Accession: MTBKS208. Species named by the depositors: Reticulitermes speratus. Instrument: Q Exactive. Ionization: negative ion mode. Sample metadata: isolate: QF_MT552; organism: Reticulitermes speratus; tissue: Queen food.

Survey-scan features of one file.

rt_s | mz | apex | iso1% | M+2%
2217 | 361.9711 | 1.6e4 | - | -
2217 | 255.0874 | 1.6e4 | - | -
2217 | 289.9370 | 1.4e4 | - | -
2217 | 317.9266 | 1.4e4 | - | -
2217 | 267.8480 | 1.3e4 | - | -
2217 | 306.9094 | 1.3e4 | - | -
2217 | 227.8941 | 1.3e4 | - | -
2217 | 231.8709 | 1.2e4 | - | -
2217 | 271.9215 | 1.2e4 | - | -
2220 | 233.9465 | 1.4e4 | - | -
2226 | 469.1388 | 2.2e4 | - | -
2226 | 387.8757 | 1.4e4 | - | -
2226 | 368.0070 | 1.4e4 | - | -
2228 | 529.8030 | 7.5e4 | - | -
2230 | 728.5618 | 5.4e4 | 46 | -
2230 | 610.5430 | 2.6e4 | - | -
2232 | 475.9872 | 1.1e4 | - | -
2234 | 842.5244 | 2.0e4 | - | -
2236 | 812.5442 | 6.5e4 | 44 | -
2236 | 807.5526 | 6.0e4 | 49 | -
2236 | 828.5184 | 1.7e4 | - | -
2236 | 417.1777 | 1.1e4 | - | -
2238 | 287.1139 | 1.6e4 | - | -
2240 | 770.5717 | 1.7e4 | - | -
2244 | 239.1286 | 1.4e4 | - | -
2250 | 660.7109 | 9.2e4 | - | -
2250 | 390.8708 | 9.2e4 | - | -
2250 | 529.8031 | 7.5e4 | - | -
2250 | 366.9060 | 7.1e4 | - | -
2250 | 507.7986 | 4.9e4 | - | -
2250 | 509.7981 | 4.2e4 | - | -
2250 | 350.8582 | 3.0e4 | - | -
2250 | 483.8343 | 2.8e4 | - | -
2250 | 537.7692 | 2.4e4 | - | -
2250 | 395.7810 | 2.3e4 | - | -
2250 | 419.1930 | 1.5e4 | - | -
2250 | 412.8534 | 1.2e4 | - | -
2250 | 518.2374 | 1.2e4 | - | -
2252 | 539.7881 | 9.4e4 | - | -
2252 | 356.8311 | 3.0e4 | - | -
2252 | 363.8765 | 2.9e4 | - | -
2252 | 349.9450 | 1.6e4 | - | -
2252 | 434.1658 | 1.6e4 | - | -
2252 | 313.2388 | 1.3e4 | - | -
2252 | 268.0073 | 1.1e4 | - | -
2254 | 228.9597 | 1.2e4 | - | -
2260 | 327.8776 | 1.1e4 | - | -
2262 | 387.1667 | 1.2e4 | - | -
2265 | 609.5589 | 4.9e4 | - | -
2265 | 375.1666 | 1.2e4 | - | -
2267 | 758.5724 | 2.9e4 | 56 | -
2269 | 770.5725 | 4.0e4 | 34 | -
2271 | 395.3898 | 1.4e4 | - | -
2280 | 511.7932 | 4.6e4 | - | -
2280 | 507.7987 | 2.3e4 | - | -
2280 | 539.7884 | 1.7e4 | - | -
2280 | 393.1728 | 1.3e4 | - | -
2282 | 379.1567 | 1.5e4 | - | -
2282 | 371.9012 | 1.3e4 | - | -
2289 | 758.5720 | 1.9e4 | 63 | -
2294 | 728.5622 | 5.3e4 | 50 | -
2296 | 715.5754 | 2.3e4 | - | -
2298 | 285.0981 | 1.4e4 | - | -
2302 | 451.2925 | 1.6e4 | - | -
2304 | 315.1449 | 1.3e4 | - | -
2308 | 247.9827 | 8.8e4 | - | -
2308 | 309.8565 | 8.3e4 | - | -
2308 | 588.8561 | 7.4e4 | - | -
2308 | 351.8679 | 7.2e4 | - | -
2308 | 356.8309 | 7.1e4 | - | -
2308 | 416.8465 | 6.0e4 | - | -
2308 | 264.0301 | 5.9e4 | - | -
2308 | 346.9950 | 5.7e4 | - | -
2308 | 251.9821 | 5.5e4 | - | -
2308 | 225.8969 | 5.0e4 | - | -
2308 | 369.8443 | 4.9e4 | - | -
2308 | 412.8529 | 4.4e4 | - | -
2308 | 342.8547 | 4.3e4 | - | -
2310 | 303.9137 | 3.8e4 | - | -
2310 | 289.8855 | 1.6e4 | - | -
2310 | 327.1808 | 1.3e4 | - | -
2310 | 289.9373 | 1.2e4 | - | -
2312 | 341.0492 | 9.7e4 | - | -
2312 | 316.9093 | 2.2e4 | - | -
2312 | 348.8699 | 1.7e4 | - | -
2312 | 262.9115 | 1.7e4 | - | -
2312 | 322.8869 | 1.6e4 | - | -
2312 | 237.9300 | 1.6e4 | - | -
2312 | 475.9874 | 1.2e4 | - | -
2315 | 306.8592 | 4.2e4 | - | -
2315 | 496.1583 | 2.8e4 | - | -
2315 | 325.8624 | 2.4e4 | - | -
2315 | 246.8641 | 1.7e4 | - | -
2315 | 271.0073 | 1.5e4 | - | -
2315 | 257.1395 | 1.4e4 | - | -
2315 | 403.1975 | 1.4e4 | - | -
2315 | 253.9187 | 1.3e4 | - | -
2317 | 409.9564 | 3.8e4 | - | -
2317 | 229.9367 | 3.4e4 | - | -
2317 | 420.8416 | 3.2e4 | - | -
